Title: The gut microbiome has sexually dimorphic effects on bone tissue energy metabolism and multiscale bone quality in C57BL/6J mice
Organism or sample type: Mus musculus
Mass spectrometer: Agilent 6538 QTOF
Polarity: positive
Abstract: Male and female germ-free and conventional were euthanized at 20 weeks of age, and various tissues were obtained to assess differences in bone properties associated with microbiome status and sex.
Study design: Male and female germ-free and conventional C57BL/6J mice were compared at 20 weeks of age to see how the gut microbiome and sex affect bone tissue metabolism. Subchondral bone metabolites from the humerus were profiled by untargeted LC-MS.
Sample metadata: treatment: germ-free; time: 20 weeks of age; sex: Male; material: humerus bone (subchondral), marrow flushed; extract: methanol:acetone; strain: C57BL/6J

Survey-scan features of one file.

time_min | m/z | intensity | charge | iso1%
0.26 | 254.244 | 1.5e3 | - | -
0.26 | 189.044 | 1.3e3 | - | -
0.28 | 188.026 | 3.2e3 | - | -
0.28 | 106.062 | 2.5e3 | - | -
0.28 | 269.985 | 2.0e3 | - | -
0.28 | 146.999 | 1.9e3 | - | -
0.28 | 252.959 | 1.7e3 | - | -
0.28 | 174.010 | 1.6e3 | - | -
0.28 | 124.152 | 1.2e3 | - | -
0.28 | 455.121 | 1.1e3 | - | -
0.30 | 212.140 | 8.0e3 | - | -
0.30 | 217.103 | 7.1e3 | - | -
0.30 | 120.983 | 5.3e3 | - | -
0.30 | 130.155 | 3.7e3 | - | -
0.30 | 255.054 | 3.4e3 | - | -
0.30 | 107.070 | 3.4e3 | - | -
0.30 | 191.024 | 1.8e3 | - | -
0.33 | 162.992 | 8.6e3 | - | -
0.33 | 132.984 | 7.7e3 | - | -
0.33 | 111.088 | 3.7e3 | - | -
0.33 | 305.154 | 3.7e3 | - | -
0.33 | 131.959 | 3.3e3 | - | -
0.33 | 217.077 | 2.9e3 | - | -
0.33 | 288.150 | 2.3e3 | - | -
0.33 | 447.894 | 2.0e3 | - | -
0.33 | 102.222 | 1.1e3 | - | -
0.35 | 118.120 | 4.4e3 | - | -
0.35 | 164.139 | 3.0e3 | - | -
0.35 | 158.013 | 1.8e3 | - | -
0.35 | 296.990 | 1.6e3 | - | -
0.37 | 134.093 | 6.0e3 | - | -
0.37 | 176.062 | 5.6e3 | - | -
0.37 | 139.121 | 3.7e3 | - | -
0.37 | 176.025 | 1.7e3 | - | -
0.37 | 320.949 | 1.5e3 | - | -
0.37 | 583.873 | 1.3e3 | - | -
0.37 | 102.215 | 1.2e3 | - | -
0.39 | 270.975 | 4.6e3 | - | -
0.39 | 144.977 | 4.5e3 | - | -
0.39 | 298.022 | 2.7e3 | - | -
